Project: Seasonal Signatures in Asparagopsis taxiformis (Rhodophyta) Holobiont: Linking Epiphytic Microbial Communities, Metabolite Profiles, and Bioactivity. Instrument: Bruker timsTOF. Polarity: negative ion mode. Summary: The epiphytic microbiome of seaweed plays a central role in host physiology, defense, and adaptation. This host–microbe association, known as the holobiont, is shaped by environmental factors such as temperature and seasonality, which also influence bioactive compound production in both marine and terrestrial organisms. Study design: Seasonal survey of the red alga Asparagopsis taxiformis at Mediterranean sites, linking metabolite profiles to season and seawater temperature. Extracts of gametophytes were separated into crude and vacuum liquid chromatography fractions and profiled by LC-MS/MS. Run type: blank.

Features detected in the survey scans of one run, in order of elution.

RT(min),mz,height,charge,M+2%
10.97,511.2598,1.5e3,-,-
10.97,753.5478,1.4e3,-,-
10.97,553.3115,1.3e3,-,-
10.97,680.6192,1.3e3,-,-
10.97,277.1822,1.0e3,-,-
11.00,726.6249,1.1e3,-,-
11.03,791.5420,1.6e3,-,-
11.03,697.5258,1.2e3,-,-
11.06,486.2731,1.5e3,-,-
11.06,102.9570,1.4e3,-,-
11.10,779.5924,1.5e3,-,-
11.12,874.5604,1.3e3,-,-
11.14,563.5520,1.5e3,-,-
11.14,294.1797,1.5e3,-,-
11.16,858.6668,1.2e3,-,-
11.18,404.3279,1.5e3,-,-
11.18,275.0544,1.3e3,-,-
11.19,568.4950,1.3e3,-,-
11.19,368.3622,1.2e3,-,-
11.23,320.9984,1.3e3,-,-
11.25,751.4297,1.5e3,-,-
11.37,326.2708,1.4e3,-,-
11.37,391.0210,1.3e3,-,-
11.55,732.5919,1.5e3,-,-
11.57,765.5120,1.1e3,-,-
11.59,232.9249,1.4e3,-,-
11.63,578.5154,1.5e3,-,-
11.65,615.4956,1.3e3,-,-
11.69,436.8213,1.5e3,-,-
11.71,380.8482,1.6e3,-,-
11.71,238.8915,1.5e3,-,-
11.71,322.8764,1.3e3,-,-
11.76,160.9349,1.5e3,-,-
11.93,248.8954,1.4e3,-,-
11.99,498.8198,1.4e3,-,-
11.99,239.8717,1.1e3,-,-
12.06,156.8950,1.5e3,-,-
12.08,668.7679,1.3e3,-,-
12.10,351.8908,1.4e3,-,-
12.12,160.9496,1.5e3,-,-
12.14,556.7975,1.4e3,-,-
12.14,646.7874,1.4e3,-,-
12.14,726.7481,1.4e3,-,-
12.14,425.8493,1.4e3,-,-
12.16,401.3709,1.4e3,-,-
12.18,178.9633,1.6e3,-,-
12.18,746.7457,1.5e3,-,-
12.19,652.7901,1.5e3,-,-
12.19,588.7952,1.5e3,-,-
12.19,626.7911,1.4e3,-,-
12.19,661.7739,1.2e3,-,-
12.23,335.9001,1.5e3,-,-
12.23,470.8412,1.3e3,-,-
12.25,694.7592,1.5e3,-,-
12.25,604.7838,1.4e3,-,-
12.28,323.8841,1.5e3,-,-
12.28,840.6985,1.5e3,-,-
12.28,596.7855,1.4e3,-,-
12.30,446.8420,1.5e3,-,-
12.35,393.8590,1.5e3,-,-
12.35,457.8320,1.3e3,-,-
12.35,428.8342,1.3e3,-,-
12.35,394.8518,1.1e3,-,-
12.37,404.8519,1.3e3,-,-
12.38,410.8637,1.5e3,-,-
12.38,492.8116,1.4e3,-,-
12.40,348.8900,1.4e3,-,-
12.40,598.7774,1.2e3,-,-
12.44,452.8185,1.5e3,-,-
12.44,115.0037,1.1e3,-,-
12.49,180.9263,1.3e3,-,-
12.52,494.8032,1.4e3,-,-
12.57,388.8397,1.6e3,-,-
12.57,386.8474,1.4e3,-,-
12.64,424.8161,1.5e3,-,-
12.74,402.8309,1.4e3,-,-
12.74,422.8196,1.1e3,-,-
12.78,322.8496,1.2e3,-,-
12.81,464.7902,1.4e3,-,-
12.85,520.7811,1.3e3,-,-
12.86,238.9107,1.3e3,-,-
12.92,520.7836,1.2e3,-,-
12.97,540.7793,1.3e3,-,-
12.97,462.7991,1.3e3,-,-
13.04,252.9246,1.4e3,-,-
13.07,440.8169,1.4e3,-,-
13.16,369.8360,1.4e3,-,-
13.17,438.8345,1.4e3,-,-
13.38,388.8399,1.3e3,-,-
13.52,176.8956,1.5e3,-,-
13.52,388.8404,1.2e3,-,-
13.57,564.7914,1.1e3,-,-
13.58,452.8170,1.5e3,-,-
13.70,246.9434,1.4e3,-,-
13.72,472.9890,1.4e3,-,-
13.82,328.8869,1.5e3,-,-
13.82,184.9682,1.4e3,-,-
13.82,522.8067,1.3e3,-,-
13.84,546.8255,1.4e3,-,-
13.84,458.8274,1.4e3,-,-
